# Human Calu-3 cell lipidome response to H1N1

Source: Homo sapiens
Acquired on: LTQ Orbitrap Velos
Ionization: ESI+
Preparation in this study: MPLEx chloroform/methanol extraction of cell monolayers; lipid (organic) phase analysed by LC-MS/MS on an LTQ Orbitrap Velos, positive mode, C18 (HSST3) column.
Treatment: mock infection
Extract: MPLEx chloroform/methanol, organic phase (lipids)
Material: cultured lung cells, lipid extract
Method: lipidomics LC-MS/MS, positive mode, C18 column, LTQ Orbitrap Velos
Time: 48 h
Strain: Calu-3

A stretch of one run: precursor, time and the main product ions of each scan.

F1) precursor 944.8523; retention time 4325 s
589.5963 7
591.3951 3
603.5819 16
612.8299 3
613.8693 3
617.6569 20
631.6395 22
645.6327 54
659.7258 9
661.6486 5
671.7467 4
927.9192 23
944.8540 100

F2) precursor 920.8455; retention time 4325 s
311.2076 20
578.5076 33
579.5463 31
591.5615 55
592.5868 100
593.6206 47
605.5726 20
606.5594 47
607.5756 47
618.5669 24
619.6037 54
620.6274 69
621.5899 92
638.5730 18
646.6575 43
647.6319 45
902.9364 21
903.8696 89

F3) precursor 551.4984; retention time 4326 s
95.0844 92
97.1000 36
109.0999 63
111.1155 10
123.1154 33
125.1308 5
137.1306 16
151.1457 6
165.1618 5
211.2021 4
221.2234 5
239.2337 35
439.1963 5
495.2589 11
551.4943 100

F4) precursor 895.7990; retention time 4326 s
95.0845 35
97.1001 19
109.1000 24
119.0842 20
121.0997 26
123.1154 14
131.0840 16
133.0996 29
135.1152 19
145.0994 18
147.1149 15
159.1148 13
189.1613 17
203.1767 43
217.1923 31
297.2541 25
313.2488 24
315.2642 100

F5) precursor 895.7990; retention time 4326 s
315.2128 15
371.4146 6
537.5930 4
563.6087 100
565.6889 15
611.7003 6
613.5577 49
627.6915 7
629.6812 5
639.6359 21
653.5894 35
655.6946 29
877.9009 23

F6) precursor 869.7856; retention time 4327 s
95.0845 13
109.0999 11
121.0995 8
123.1153 7
133.0996 11
184.0709 25
189.1610 9
203.1767 37
217.1923 24
287.2695 7
297.2543 26
313.2698 13
315.2642 100
371.2906 9
537.5169 25
613.5479 14
627.5272 10
869.7750 38

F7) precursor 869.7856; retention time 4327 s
297.2219 4
315.2320 16
371.3000 6
537.5471 100
565.5916 4
587.6732 5
601.5658 6
613.5935 75
627.5765 26
629.6289 31
641.6876 4
851.8619 24

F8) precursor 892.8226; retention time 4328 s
95.0844 48
97.1001 27
109.0999 39
111.1156 14
123.1154 19
566.5142 19
577.5094 16
578.5148 37
579.5276 18
580.5299 33
591.5268 39
592.5295 88
593.5421 35
594.5461 63
605.5420 26
606.5443 55
619.5579 42
620.5612 100

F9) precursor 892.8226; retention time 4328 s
565.6424 34
566.6983 40
577.4727 21
578.7003 33
580.4890 37
591.5902 89
592.7076 69
593.5212 29
594.6133 69
605.6651 29
606.5826 100
608.4648 24
611.5521 35
612.7943 31
620.6703 72
634.7051 20
648.6586 18
876.6547 15

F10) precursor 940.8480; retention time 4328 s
95.0848 20
109.0996 26
145.0006 9
151.0919 9
184.0707 100
349.9737 9
361.2397 10
429.4675 10
463.1408 10
481.0193 11
656.5635 19
749.0278 12
871.3875 9
931.1755 9

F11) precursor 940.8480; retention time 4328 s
591.6823 6
592.6393 14
593.6057 14
613.5745 12
619.8783 4
631.1539 7
641.9039 6
643.5574 5
655.6200 11
656.6429 13
657.6248 11
659.7089 8
684.7266 7
782.3746 4
880.8729 5
921.9084 8
922.9495 23
923.9325 100

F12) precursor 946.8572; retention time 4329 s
95.0844 48
97.1000 31
109.0999 37
111.1152 18
121.0996 23
123.1153 18
135.1151 30
265.2485 24
604.5267 23
605.5336 16
618.5446 41
619.5471 41
632.5620 33
633.5618 34
645.5672 25
646.5759 96
647.5803 100
660.5883 15

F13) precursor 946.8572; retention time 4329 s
590.6130 12
591.6405 13
604.6251 28
605.5941 31
617.6459 17
618.6202 40
619.6205 44
631.6741 12
632.6525 40
633.6610 32
645.6465 25
646.6850 83
647.6519 100
660.7632 10
661.6852 17
673.7153 11
929.9777 79
946.8682 18

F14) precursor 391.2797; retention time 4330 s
149.0013 56
163.1861 27
261.2926 9
264.2405 5
267.1386 9
274.9644 6
279.2171 100
295.2428 16
309.0182 14
333.1116 6
345.6797 7
346.9561 12
350.0333 31
356.1584 14
373.0921 42
375.1224 21

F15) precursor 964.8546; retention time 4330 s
312.2905 85
592.0212 30
596.5656 47
630.7838 32
646.4951 31
652.2061 52
652.8158 45
653.5414 42
654.5942 30
655.7386 43
659.6959 25
679.6561 36
680.5634 33
681.5399 26
683.7519 75
753.2981 29
892.8635 35
947.9858 100

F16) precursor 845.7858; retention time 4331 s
95.0844 40
97.1001 100
109.0998 31
111.1155 49
121.0995 17
123.1154 19
125.1310 16
135.1151 17
139.1100 13
149.1305 13
163.1460 13
184.0708 50
247.2388 16
257.2441 52
265.2490 18
563.5260 13
577.5111 12
845.7888 13

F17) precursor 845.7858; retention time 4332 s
321.3020 9
563.5435 69
577.5891 14
589.6274 100
603.6588 8

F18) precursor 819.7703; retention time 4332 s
95.0845 9
97.1002 37
109.0998 6
111.1156 19
123.1155 4
125.1309 7
184.0710 15
239.2335 7
257.2443 100
265.2496 4
551.4969 7
563.5392 8

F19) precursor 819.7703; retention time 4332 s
537.6544 11
551.5297 12
563.5784 100

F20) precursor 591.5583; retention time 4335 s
93.0689 6
95.0844 36
96.0876 6
97.1001 100
98.1035 25
107.0840 6
109.0999 19
110.1031 5
111.1155 35
112.1188 10
121.0996 15
123.1153 7
125.1308 4
135.1150 14
149.1301 6

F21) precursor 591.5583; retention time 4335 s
123.1403 13
135.0629 13
149.1895 29
163.2072 17
191.2077 15
193.1478 12
207.1896 19
221.2531 13
265.3243 16
289.3480 25
290.3423 47
291.3268 34
308.3048 100
309.3729 59
335.3773 11
517.6195 13
535.7415 12
572.6067 11

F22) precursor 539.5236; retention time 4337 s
113.0544 8
166.2017 8
170.0590 13
185.1791 15
225.1861 24
226.2660 27
227.2459 36
239.2011 19
240.1578 15
263.2677 46
265.3191 52
281.2711 40
282.3438 91
283.2611 100
298.3438 53
518.5160 9
521.6759 9
539.5201 44

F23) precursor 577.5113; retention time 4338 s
93.0688 6
95.0844 50
97.1000 22
107.0842 5
109.0999 39
111.1155 11
121.0996 21
123.1153 17
135.1150 17
137.1307 7
149.1304 11
151.1461 5
163.1461 4
165.1615 5
239.2337 12
247.2387 9
265.2490 19
577.5109 100

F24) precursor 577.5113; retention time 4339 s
135.0666 9
137.1460 6
149.1416 5
151.1653 5
165.1809 6
221.2154 6
239.2231 41
265.2743 100
313.3646 14
321.3382 20

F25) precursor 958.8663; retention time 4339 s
95.0845 26
97.1001 16
109.1000 18
111.1156 8
121.0998 16
123.1154 10
135.1151 15
149.1305 8
265.2494 23
293.2802 10
321.3108 9
575.4963 8
577.5113 12
603.5267 39
631.5575 52
659.5881 100
685.6030 9
687.6199 8

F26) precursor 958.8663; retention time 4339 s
575.5568 8
577.5442 10
603.5728 40
631.6057 59
659.6044 100
685.6282 9
687.6727 8
941.8351 38

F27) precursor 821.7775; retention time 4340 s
184.1208 5
315.3420 7
507.5663 7
536.5951 10
537.5864 4
538.6051 37
539.5701 20
552.5581 24
553.7225 26
563.6282 54
564.7207 100
565.6576 85
566.5884 5
579.6243 14
593.6454 5
692.7673 5
803.8016 11

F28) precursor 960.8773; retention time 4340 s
95.0845 34
97.1001 27
109.0998 25
121.0997 15
123.1155 11
135.1151 15
265.2494 20
266.2520 15
578.5150 14
579.5168 11
604.5316 35
605.5331 34
632.5609 50
633.5634 37
659.5877 17
660.5912 76
661.5946 100
687.6157 11

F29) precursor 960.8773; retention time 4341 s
576.5223 13
578.5892 14
579.6407 7
603.6692 7
604.6702 31
605.6765 28
631.7408 16
632.6476 37
633.6655 29
659.7821 21
660.6945 91
661.7052 100
662.7921 6
686.6320 7
687.7964 15
689.6615 15
926.0269 6
943.9486 44

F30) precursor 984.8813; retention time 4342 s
95.0845 23
97.1001 10
109.1000 17
111.1155 6
121.0998 15
123.1154 10
135.1152 16
149.1306 8
247.2389 7
265.2493 22
339.2853 6
347.3267 7
575.4960 11
603.5267 56
631.5577 6
657.5726 8
685.6038 100
713.6355 8

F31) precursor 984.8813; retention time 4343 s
251.2742 5
423.1424 5
512.3298 4
575.4978 5
601.1923 5
603.5583 50
631.5493 4
657.7085 5
685.6969 100
686.5887 6
711.7810 6
948.0842 7
949.9341 9
966.1273 7
967.9729 73

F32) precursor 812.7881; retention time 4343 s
183.9545 18
235.2701 19
447.3424 29
488.2095 100
488.8252 32
514.3995 18
525.4554 34
573.8778 19
671.3854 16
792.1438 14
794.7485 57

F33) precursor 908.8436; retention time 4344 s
95.0845 16
97.1002 9
109.0998 10
123.1156 7
184.0710 100
552.4962 5
578.5129 10
579.5211 15
580.5323 13
581.5341 14
605.5435 7
606.5454 29
607.5504 40
608.5604 20
609.5631 20
633.5610 5
634.5767 22
635.5797 31

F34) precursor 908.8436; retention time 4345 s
551.7025 6
552.5864 10
553.5595 13
577.5988 6
578.5528 22
579.5659 32
580.5671 32
581.5973 31
605.6320 17
606.5969 76
607.5961 100
608.6380 40
609.6221 43
633.6088 14
634.6434 43
635.6334 63
663.6846 9
892.0237 23

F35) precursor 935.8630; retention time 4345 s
95.0845 53
97.1002 32
109.0999 42
123.1150 21
184.0705 37
578.5130 40
579.5173 53
580.5237 29
606.5405 31
607.5483 56
608.5517 37
633.5658 38
634.5759 62
635.5795 100
636.5834 77
660.5872 26
661.5954 57
662.5990 49

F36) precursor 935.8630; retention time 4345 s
551.5352 24
578.5894 39
579.5872 59
580.5731 34
605.6472 26
606.6140 43
607.5817 67
608.6313 60
632.6353 18
633.6003 49
634.6392 79
635.6400 100
636.6412 98
660.6536 28
661.6544 59
662.6575 68
690.6483 15
918.9213 85

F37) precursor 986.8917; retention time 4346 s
576.6893 8
577.6414 9
601.7893 7
602.5287 20
603.5673 24
604.6672 33
605.6580 29
631.6183 7
633.6830 8
659.6509 14
685.6329 22
686.6652 89
687.7307 100
688.7146 12
714.7198 9
951.8442 19
968.9398 28
969.9470 79

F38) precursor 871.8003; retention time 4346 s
95.0845 27
97.1002 30
109.1000 19
111.1156 14
121.0998 10
123.1154 15
125.1310 5
135.1154 11
137.1310 7
149.1307 5
151.1461 5
184.0710 100
185.0747 9
527.4763 6
545.4851 5
555.5082 6
615.5588 5
871.7960 23

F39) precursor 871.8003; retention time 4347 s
321.3609 7
527.6301 13
541.5859 7
555.5966 17
561.6527 7
563.6225 11
571.6620 7
587.6138 18
589.5841 68
591.5238 12
601.5714 54
603.6735 18
615.5930 100
617.6207 10
629.6137 62
631.6942 10
797.9402 8
853.7726 52

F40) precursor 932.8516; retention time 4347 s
95.0844 31
97.1000 16
109.0999 20
111.1157 9
121.0996 10
123.1154 11
135.1152 13
265.2492 18
321.3103 8
549.4799 24
577.5111 49
603.5263 16
605.5425 53
631.5574 30
633.5734 100
659.5882 55
661.6045 11
687.6182 11

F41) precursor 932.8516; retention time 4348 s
549.5143 21
551.5472 4
577.5640 50
603.6074 18
605.6056 62
631.6436 36
633.6364 100
659.6343 50
661.6549 11
687.6971 11
915.8422 34

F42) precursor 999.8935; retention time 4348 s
613.7438 27
629.4866 31
645.6118 31
683.5370 19
703.6177 18
714.9601 42
786.5981 24
845.8854 21
880.1206 28
891.9679 21
897.8142 18
937.7113 31
939.8579 38
942.8099 32
966.8804 21
981.1782 100
982.0128 98
983.0853 28

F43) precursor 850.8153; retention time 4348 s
549.3538 8
551.8189 32
552.5519 72
563.5338 12
578.2509 100
578.8894 7
589.8669 6
604.6049 8
634.5424 8
765.8763 12
793.7311 9
795.9781 10
801.8608 11
810.3278 6
815.8596 9
825.8608 6
833.7981 16
834.8757 25

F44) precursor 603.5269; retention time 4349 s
93.0689 19
95.0845 86
97.1001 53
107.0844 16
109.1000 55
111.1156 25
121.0998 56
123.1155 25
135.1152 56
137.1308 9
139.1101 6
149.1307 26
151.1463 9
163.1461 11
165.1618 8
247.2390 20
265.2494 41
603.5264 100

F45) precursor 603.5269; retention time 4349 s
135.1413 6
149.0845 6
205.1673 5
247.3109 23
265.2184 100
266.1965 6
291.3231 6
293.3185 5
303.3469 6
313.2772 26
321.3289 34
323.3262 6
339.3103 26
347.3331 13
367.3798 7
511.6048 5
529.6149 23
547.5807 6

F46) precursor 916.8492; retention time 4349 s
341.2311 7
578.5892 12
586.7606 13
603.5378 14
604.5311 21
605.6693 10
606.6732 20
620.9626 7
631.6282 17
632.6240 34
633.6847 7
634.7333 21
659.6630 51
660.6619 100
661.6471 7
687.6393 7
688.6818 12
898.8511 35

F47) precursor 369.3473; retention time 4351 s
95.0846 10
109.1000 14
121.0998 5
123.1155 7
135.1153 18
147.1151 22
149.1307 10
161.1306 22
175.1460 10
189.1614 7
203.1770 7
215.1768 8
233.2236 6
243.2076 8
257.2233 7
259.2389 9
287.2697 5
369.3474 100

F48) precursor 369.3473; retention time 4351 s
135.0673 35
147.1084 32
161.0649 42
175.1865 31
189.0891 30
203.1369 43
215.0699 39
217.0786 18
219.1845 37
231.1704 15
233.1570 53
243.2468 100
247.2896 34
257.1745 53
259.1760 64
273.3122 37
287.2149 52
313.2810 21

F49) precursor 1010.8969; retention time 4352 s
93.0689 15
95.0845 61
97.1001 22
107.0844 14
109.1000 45
121.0998 38
123.1154 26
135.1152 34
149.1306 18
263.2336 14
265.2492 26
601.5114 68
603.5265 18
629.5426 34
683.5890 19
685.6039 26
711.6199 100
713.6351 67

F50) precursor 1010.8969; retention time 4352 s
601.5491 27
603.6510 7
627.6709 8
629.6175 12
631.6764 7
657.7319 6
683.7115 13
685.7043 9
687.8009 10
711.6801 53
713.6814 30
975.9419 7
992.2761 4
993.2482 14
993.9392 100

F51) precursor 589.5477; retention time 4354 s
93.0688 7
95.0845 40
97.1001 100
107.0839 7
109.1000 29
111.1156 47
121.0998 16
123.1155 14
125.1306 10
135.1149 16
137.1306 5
149.1307 6
263.2315 6
265.2492 5
589.5565 15

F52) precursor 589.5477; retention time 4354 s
135.1606 7
161.1782 7
163.1207 19
207.0237 7
225.2018 8
245.1864 30
251.2799 15
253.2859 21
263.3163 16
265.2587 32
273.3370 29
281.3317 19
291.2756 20
305.1989 8
307.2573 100
308.1086 17
339.2625 11
571.7054 11

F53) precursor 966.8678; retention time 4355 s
598.5927 6
599.5423 5
617.6275 9
619.6445 6
620.6525 16
621.6418 12
626.5607 6
639.6680 6
656.7319 5
667.6323 7
680.6217 6
681.7189 8
682.6057 10
683.5469 8
684.6729 6
709.7865 6
948.8463 7
949.8917 100

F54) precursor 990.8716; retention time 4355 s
91.9847 31
95.0842 49
97.1003 40
100.1114 44
106.8984 37
109.0997 71
314.8957 36
390.0316 37
398.9903 100
402.9109 32
466.2142 34
606.5349 42
620.9439 52
623.4850 36
638.9764 62
686.6033 81
708.5841 82
709.6030 59

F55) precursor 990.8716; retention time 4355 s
599.5316 9
601.5239 11
623.5585 39
624.6086 24
625.5451 31
651.6160 10
653.6618 10
654.6583 8
679.6587 12
680.7219 10
685.7025 13
707.6191 100
708.6458 41
709.6326 62
710.6581 16
733.6442 9
734.6339 9
735.7220 12

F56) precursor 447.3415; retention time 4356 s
182.1225 6
233.1914 7
248.8036 10
289.1860 64
291.2697 18
293.2022 16
306.0112 13
307.2873 31
344.4016 22
386.3887 14
389.2393 11
411.3203 41
429.4041 57
431.3478 100
433.2813 9

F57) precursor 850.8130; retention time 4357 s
184.0220 10
401.1518 20
419.1295 6
489.0147 5
549.7421 15
551.6593 64
577.5844 100
579.7777 19
601.1753 8
606.0542 23
796.0851 11
826.4827 4
833.8541 10

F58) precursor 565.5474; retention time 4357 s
95.0845 100
97.1002 74
99.1157 15
109.1001 73
110.1035 9
111.1154 34
121.0993 12
123.1155 38
125.1310 9
135.1146 8
239.2335 20
257.2440 12
282.2753 36
297.2747 17
299.3042 12
309.3238 8
310.3084 30
327.3334 12

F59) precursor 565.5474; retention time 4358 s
123.1149 15
127.0372 18
155.1442 22
169.1828 18
179.1960 15
183.1263 34
197.1371 18
211.2670 27
221.1191 19
235.1551 17
239.1071 35
253.3066 70
257.2972 14
281.2722 61
291.3280 46
309.3619 100
547.5237 30
548.4608 15

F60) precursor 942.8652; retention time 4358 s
592.7091 16
593.7457 10
643.7801 6
659.6836 4
660.7374 5
686.6685 8
923.9758 4
924.9288 8
925.9264 100
